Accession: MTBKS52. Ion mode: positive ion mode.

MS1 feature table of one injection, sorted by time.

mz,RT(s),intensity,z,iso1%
534.502,952,2.3e1,-,-
101.011,952,2.2e1,-,-
602.559,952,2.1e1,-,-
142.999,952,1.9e1,-,-
494.467,952,1.7e1,-,-
518.464,952,1.0e1,-,-
550.538,953,4.3e1,-,-
620.610,953,3.2e1,-,-
522.509,953,2.4e1,-,-
508.486,953,2.1e1,-,-
563.545,953,1.5e1,-,-
700.682,953,7.1e0,-,-
692.716,953,6.3e0,-,-
380.212,953,4.2e1,-,-
594.611,953,3.2e1,-,-
624.652,953,2.1e1,-,-
157.084,953,1.3e1,-,-
178.991,953,1.2e1,-,-
117.962,953,1.1e1,-,-
378.206,954,1.6e1,-,-
561.530,954,1.0e1,-,-
564.555,954,4.2e1,-,-
548.527,954,2.5e1,-,-
674.670,954,1.8e1,-,-
623.624,954,1.6e1,-,-
283.264,954,1.4e1,-,-
407.343,954,1.0e1,-,-
726.637,954,7.1e0,-,-
186.983,955,4.3e1,-,-
284.914,955,4.1e1,-,-
138.977,955,2.7e1,-,-
609.631,955,1.9e1,-,-
605.597,955,1.6e1,-,-
576.558,955,3.7e1,-,-
590.561,955,3.0e1,-,-
413.284,955,1.5e1,-,-
110.523,955,9.1e0,-,-
552.555,956,4.4e1,-,-
580.584,956,4.2e1,-,-
562.531,956,3.9e1,-,-
165.996,956,2.1e1,-,-
183.962,956,2.0e1,-,-
644.622,956,1.9e1,-,-
567.588,956,1.9e1,-,-
715.210,956,1.7e1,-,-
649.666,956,1.5e1,-,-
569.602,956,1.5e1,-,-
688.688,956,1.3e1,-,-
282.912,956,1.0e1,-,-
185.986,956,9.1e0,-,-
536.518,956,3.2e1,-,-
339.344,956,2.2e1,-,-
595.605,956,2.1e1,-,-
690.687,956,1.6e1,-,-
586.528,956,1.2e1,-,-
526.541,957,2.4e1,-,-
605.587,957,1.5e1,-,-
509.499,957,1.2e1,-,-
147.944,957,1.1e1,-,-
451.793,957,9.1e0,-,-
590.580,957,2.7e1,-,-
102.127,957,2.7e1,-,-
553.554,957,2.0e1,-,-
686.652,957,1.5e1,-,-
551.542,957,1.5e1,-,-
532.487,957,1.3e1,-,-
113.968,958,2.9e1,-,-
658.631,958,1.7e1,-,-
102.086,958,1.5e1,-,-
678.700,958,1.2e1,-,-
163.989,958,1.1e1,-,-
149.939,958,1.1e1,-,-
124.086,958,7.5e0,-,-
566.570,958,4.2e1,-,-
646.617,958,2.2e1,-,-
663.662,958,1.1e1,-,-
525.531,959,1.4e1,-,-
521.481,959,1.3e1,-,-
675.676,959,1.2e1,-,-
140.958,959,1.1e1,-,-
548.510,959,2.2e1,-,-
136.021,959,1.4e1,-,-
145.985,959,1.0e1,-,-
656.576,959,9.1e0,-,-
578.578,960,3.8e1,-,-
538.546,960,3.7e1,1,38
594.606,960,3.4e1,-,-
145.958,960,3.1e1,-,-
311.927,960,2.0e1,-,-
487.374,960,1.4e1,-,-
604.587,960,3.5e1,-,-
520.496,960,2.3e1,-,-
621.615,960,2.3e1,-,-
648.647,960,2.3e1,1,61
311.099,960,2.1e1,-,-
565.567,960,1.8e1,-,-
704.717,960,9.1e0,-,-
102.507,960,6.1e0,-,-
410.243,961,4.7e1,-,-
250.183,961,4.1e1,-,-
